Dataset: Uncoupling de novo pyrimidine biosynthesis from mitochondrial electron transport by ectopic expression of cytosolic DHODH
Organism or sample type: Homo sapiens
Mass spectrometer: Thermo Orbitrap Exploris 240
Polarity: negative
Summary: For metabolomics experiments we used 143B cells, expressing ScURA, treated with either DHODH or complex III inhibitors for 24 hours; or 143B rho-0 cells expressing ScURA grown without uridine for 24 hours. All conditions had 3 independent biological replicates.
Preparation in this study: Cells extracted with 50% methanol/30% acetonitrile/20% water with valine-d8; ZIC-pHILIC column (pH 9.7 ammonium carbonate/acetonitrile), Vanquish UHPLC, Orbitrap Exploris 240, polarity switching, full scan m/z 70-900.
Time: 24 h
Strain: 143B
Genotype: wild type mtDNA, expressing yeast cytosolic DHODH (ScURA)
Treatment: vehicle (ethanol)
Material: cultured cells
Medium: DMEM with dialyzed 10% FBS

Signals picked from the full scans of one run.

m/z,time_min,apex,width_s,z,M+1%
251.129,1.41,2.9e5,10,-,-
338.161,1.41,2.3e5,7,-,-
556.326,1.42,7.2e5,14,1,40
478.293,1.42,4.2e5,13,-,-
417.073,1.42,2.4e5,7,-,-
239.093,1.42,2.0e5,11,-,-
494.325,1.42,1.8e5,8,-,-
237.150,1.42,1.6e5,13,-,-
212.075,1.44,4.1e5,10,-,-
153.092,1.44,2.3e5,13,-,-
227.093,1.44,1.8e5,10,-,-
167.038,1.44,1.6e5,6,-,-
452.278,1.44,1.4e5,6,-,-
128.997,1.44,1.3e5,7,-,-
221.118,1.45,8.1e5,7,-,-
199.134,1.45,3.1e5,17,-,-
166.040,1.45,2.2e5,11,-,-
167.108,1.45,1.9e5,7,-,-
225.080,1.47,2.4e5,6,-,-
225.113,1.47,1.8e5,7,-,-
215.129,1.47,1.6e5,13,-,-
238.109,1.47,1.5e5,8,-,-
194.082,1.48,7.1e5,10,-,-
209.013,1.48,4.1e5,7,-,-
237.113,1.48,3.4e5,9,-,-
341.280,1.48,3.0e5,6,-,-
402.176,1.48,2.2e5,7,-,-
441.203,1.48,1.7e5,9,-,-
389.127,1.48,1.6e5,6,-,-
213.113,1.48,1.5e5,6,-,-
197.097,1.50,1.1e5,9,-,-
105.038,1.52,5.4e5,7,-,-
155.071,1.52,2.3e5,6,-,-
197.082,1.52,2.0e5,8,-,-
225.008,1.52,1.4e5,7,-,-
157.087,1.53,5.0e5,6,-,-
183.103,1.53,4.6e5,5,-,-
185.082,1.53,3.7e5,3,-,-
219.103,1.53,3.3e5,11,-,-
169.087,1.53,2.7e5,10,-,-
201.113,1.53,1.8e5,6,-,-
325.166,1.55,8.4e5,6,-,-
143.071,1.55,5.4e5,6,-,-
187.098,1.55,5.0e5,7,-,-
115.077,1.55,4.8e5,7,-,-
171.066,1.55,4.0e5,5,-,-
131.071,1.55,3.2e5,7,-,-
215.093,1.55,2.8e5,4,-,-
213.077,1.55,2.5e5,6,-,-
102.064,1.55,1.2e5,7,-,-
60.986,1.56,6.4e5,10,-,-
89.043,1.56,4.5e5,11,-,-
283.119,1.56,4.2e5,5,-,-
103.999,1.56,2.0e5,8,-,-
307.112,1.58,4.2e5,5,-,-
60.009,1.58,3.1e5,24,-,-
87.045,1.58,2.8e5,9,-,-
128.997,1.58,1.6e5,9,-,-
199.000,1.58,1.6e5,6,-,-
169.098,1.59,3.9e5,20,-,-
178.903,1.59,2.8e5,9,-,-
96.970,1.61,6.1e5,21,-,-
283.259,1.61,1.7e5,9,-,-
167.058,1.61,1.6e5,15,-,-
226.863,1.62,5.3e5,19,-,-
188.093,1.64,2.6e5,17,-,-
228.205,1.64,1.1e5,4,-,-
353.048,1.65,7.7e5,14,1,24
437.214,1.65,6.6e5,6,-,-
174.957,1.65,5.1e5,16,-,-
240.085,1.67,4.6e5,6,-,-
121.030,1.67,3.1e5,18,-,-
88.040,1.67,1.8e5,12,-,-
262.067,1.67,1.6e5,6,-,-
60.987,1.68,6.8e5,5,-,-
281.099,1.68,4.2e5,7,-,-
60.986,1.70,6.2e5,9,-,-
114.020,1.70,2.1e5,20,-,-
91.022,1.72,1.1e6,52,-,-
87.009,1.72,2.4e5,35,-,-
308.058,1.72,1.7e5,13,-,-
93.035,1.72,1.7e5,12,-,-
115.076,1.73,2.2e5,31,-,-
140.978,1.73,1.7e5,20,-,-
183.066,1.75,3.6e5,17,-,-
196.938,1.75,1.4e5,11,-,-
102.056,1.76,1.9e5,20,-,-
168.050,1.76,1.3e5,11,-,-
61.005,1.78,1.9e5,33,-,-
61.002,1.79,1.5e5,9,-,-
75.009,1.81,1.2e6,5,-,-
170.997,1.81,2.0e5,20,-,-
206.047,1.86,4.5e5,17,-,-
178.903,1.86,1.5e5,9,-,-
257.240,1.87,1.8e5,13,-,-
60.986,1.89,6.9e5,13,-,-
101.024,1.89,2.5e5,30,-,-
255.237,1.89,1.8e5,7,-,-
61.000,1.90,5.9e5,16,-,-
115.004,1.90,2.7e5,57,-,-
